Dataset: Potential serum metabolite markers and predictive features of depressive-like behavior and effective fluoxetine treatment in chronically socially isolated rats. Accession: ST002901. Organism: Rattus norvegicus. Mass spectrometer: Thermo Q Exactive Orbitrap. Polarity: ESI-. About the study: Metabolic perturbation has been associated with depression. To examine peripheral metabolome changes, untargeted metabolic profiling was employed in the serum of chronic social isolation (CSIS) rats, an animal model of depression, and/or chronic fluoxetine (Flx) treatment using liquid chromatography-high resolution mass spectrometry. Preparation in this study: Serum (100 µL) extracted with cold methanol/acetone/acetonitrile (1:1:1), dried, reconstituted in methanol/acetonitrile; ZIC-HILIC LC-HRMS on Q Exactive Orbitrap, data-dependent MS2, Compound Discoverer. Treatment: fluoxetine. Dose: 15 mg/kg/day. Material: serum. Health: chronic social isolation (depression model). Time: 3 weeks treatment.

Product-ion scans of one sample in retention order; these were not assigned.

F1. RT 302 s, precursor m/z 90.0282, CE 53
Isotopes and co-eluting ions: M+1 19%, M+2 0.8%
  (90.029 100)
  (88.013 4)

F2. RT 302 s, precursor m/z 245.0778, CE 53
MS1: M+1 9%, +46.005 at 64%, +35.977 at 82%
  (91.975 100)
  (73.895 78)
  (105.195 76)
  (236.162 75)
  (57.097 64)
  (60.306 63)
  (52.272 60)
  (57.594 57)

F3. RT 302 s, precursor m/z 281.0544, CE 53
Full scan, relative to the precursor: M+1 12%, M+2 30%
  (91.976 100)
  (204.105 67)
  (117.091 57)
  (71.014 54)
  (65.968 50)
  (56.948 47)

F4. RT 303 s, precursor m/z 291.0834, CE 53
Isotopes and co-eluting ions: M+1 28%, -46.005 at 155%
  (163.310 100)
  (281.941 85)
  (80.857 78)
  (199.811 76)
  (51.163 72)

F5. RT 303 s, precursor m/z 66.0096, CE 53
  (66.010 100)
  (52.045 5)
  (58.716 4)

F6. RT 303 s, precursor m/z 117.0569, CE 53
  (73.030 100)
  (99.927 56)
  (84.113 24)
  (109.099 23)
  (85.933 21)

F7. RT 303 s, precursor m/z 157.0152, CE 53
  (86.015 100)
  (89.025 91)
  (62.990 87)
  (51.060 69)

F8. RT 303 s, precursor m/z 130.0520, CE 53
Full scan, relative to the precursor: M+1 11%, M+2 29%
  (74.447 100)
  (79.702 87)
  (118.421 84)
  (58.484 84)
  (59.484 80)
  (78.202 77)
  (52.244 76)
  (58.030 73)
  (53.684 70)
  (63.569 69)
  (51.427 68)

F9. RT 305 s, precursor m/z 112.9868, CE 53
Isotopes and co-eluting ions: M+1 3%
  (68.996 100)
  (91.975 25)
  (69.035 23)
  (97.074 14)

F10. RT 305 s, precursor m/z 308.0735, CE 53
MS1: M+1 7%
  (61.988 100)
  (91.975 23)
  (270.093 11)
  (77.004 11)

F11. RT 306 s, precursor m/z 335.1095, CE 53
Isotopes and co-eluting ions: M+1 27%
  (89.025 100)
  (91.976 65)
  (298.935 55)
  (266.877 47)
  (122.084 45)
  (64.955 39)
  (102.135 38)
  (194.209 37)

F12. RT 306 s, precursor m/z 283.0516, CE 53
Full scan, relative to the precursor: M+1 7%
  (108.413 100)
  (158.108 91)
  (145.745 79)
  (127.223 78)
  (111.363 74)
  (134.747 73)
  (70.497 63)
  (50.189 56)

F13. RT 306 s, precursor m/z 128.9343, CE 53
  (85.030 100)
  (117.497 99)
  (93.297 79)
  (56.066 73)
  (50.367 67)
  (51.654 65)
  (56.966 63)

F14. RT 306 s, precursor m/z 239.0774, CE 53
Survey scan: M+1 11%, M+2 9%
  (128.022 100)
  (161.889 96)
  (80.007 92)
  (73.000 86)

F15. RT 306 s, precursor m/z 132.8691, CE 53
  (132.869 100)
  (76.181 20)
  (75.005 20)
  (61.566 18)

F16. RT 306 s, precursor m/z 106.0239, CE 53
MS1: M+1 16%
  (106.024 100)
  (97.213 53)
  (51.349 53)
  (50.460 46)
  (50.507 45)

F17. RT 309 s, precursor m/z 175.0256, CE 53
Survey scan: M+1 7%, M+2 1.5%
  (88.013 100)
  (72.292 75)
  (124.278 68)
  (51.810 54)

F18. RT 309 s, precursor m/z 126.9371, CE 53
  (91.975 100)
  (72.600 44)
  (60.414 42)
  (85.312 42)
  (60.410 40)
  (52.927 37)
  (55.199 36)
  (55.374 35)
  (54.350 32)

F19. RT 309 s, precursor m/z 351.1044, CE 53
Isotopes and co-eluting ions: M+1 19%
  (105.021 100)
  (204.248 58)
  (119.986 45)
  (106.860 44)

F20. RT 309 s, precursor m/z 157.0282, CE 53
  (108.475 100)
  (132.429 98)
  (154.730 85)
  (108.843 78)
  (103.483 77)
  (69.035 76)

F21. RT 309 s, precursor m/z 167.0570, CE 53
  (91.972 100)
  (106.835 88)
  (79.797 75)
  (52.064 72)
  (52.184 70)
  (84.178 69)

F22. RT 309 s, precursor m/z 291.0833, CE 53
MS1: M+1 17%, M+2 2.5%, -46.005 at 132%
  (79.958 100)
  (224.919 72)
  (267.278 69)
  (91.976 69)
  (53.029 60)
  (57.021 56)

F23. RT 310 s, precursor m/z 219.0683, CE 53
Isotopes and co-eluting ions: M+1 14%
  (219.070 100)
  (115.022 79)
  (91.976 42)
  (89.025 32)
  (91.971 30)
  (129.038 29)
  (115.047 21)
  (53.039 19)

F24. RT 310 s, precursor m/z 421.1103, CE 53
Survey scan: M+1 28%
  (91.975 100)
  (87.009 46)
  (343.994 43)
  (178.445 39)
  (362.637 36)
  (70.532 35)
  (61.357 33)
  (63.469 32)

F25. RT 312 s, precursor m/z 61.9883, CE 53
  (61.988 100)

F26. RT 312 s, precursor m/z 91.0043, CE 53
  (83.958 100)
  (60.112 95)
  (78.260 91)
  (70.331 82)

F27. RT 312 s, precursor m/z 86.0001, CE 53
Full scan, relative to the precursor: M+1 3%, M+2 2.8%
  (86.000 100)
  (70.178 14)
  (74.113 12)
  (72.452 12)
  (59.553 11)

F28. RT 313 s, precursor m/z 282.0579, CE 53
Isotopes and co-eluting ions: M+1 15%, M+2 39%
  (224.779 100)
  (83.277 77)
  (71.114 70)

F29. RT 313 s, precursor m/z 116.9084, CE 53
  (99.927 100)
  (73.030 72)
  (87.107 18)

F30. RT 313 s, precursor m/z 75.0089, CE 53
  (75.009 100)
  (53.562 27)
  (53.734 26)
  (59.026 25)
  (53.545 25)
  (56.858 24)
  (53.881 24)

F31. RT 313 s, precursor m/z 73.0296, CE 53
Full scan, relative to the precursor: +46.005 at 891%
  (73.030 100)

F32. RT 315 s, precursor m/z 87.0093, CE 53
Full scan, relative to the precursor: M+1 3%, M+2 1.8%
  (87.009 100)
  (78.135 9)
  (75.944 8)
  (62.078 8)

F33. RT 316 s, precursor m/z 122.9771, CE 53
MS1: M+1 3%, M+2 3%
  (79.958 100)
  (122.977 25)
  (94.982 15)
  (105.649 5)
  (67.531 4)
  (61.694 4)
  (70.326 4)
  (73.432 4)
  (67.478 4)
  (53.812 3)
  (54.326 3)

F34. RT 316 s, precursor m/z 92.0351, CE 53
  (92.035 100)
  (82.658 24)
  (52.800 21)
  (56.044 21)
  (82.671 20)
  (60.854 19)
  (53.232 18)

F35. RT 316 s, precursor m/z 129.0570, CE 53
  (73.332 100)
  (97.024 94)
  (50.705 78)
  (65.701 76)

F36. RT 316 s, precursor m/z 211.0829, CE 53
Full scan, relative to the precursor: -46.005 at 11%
  (159.290 100)
  (168.092 94)
  (140.891 81)
  (54.757 77)
  (53.616 76)
  (68.956 73)
  (52.440 71)
  (59.761 68)

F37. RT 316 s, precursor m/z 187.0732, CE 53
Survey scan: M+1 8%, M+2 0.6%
  (58.030 100)
  (128.056 59)
  (91.976 55)
  (168.994 54)
  (143.834 53)
  (89.962 53)
  (144.189 51)
  (99.988 49)

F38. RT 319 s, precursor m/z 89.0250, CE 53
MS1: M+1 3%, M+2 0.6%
  (89.025 100)
  (71.014 2)
  (87.009 2)

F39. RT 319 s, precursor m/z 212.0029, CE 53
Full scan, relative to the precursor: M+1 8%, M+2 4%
  (79.958 100)
  (132.047 79)
  (212.003 48)
  (131.039 34)
  (80.966 14)
  (104.052 11)
  (199.195 5)
  (131.140 4)

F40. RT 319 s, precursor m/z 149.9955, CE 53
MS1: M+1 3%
  (106.006 100)
  (91.976 99)
  (57.340 49)
  (59.697 47)
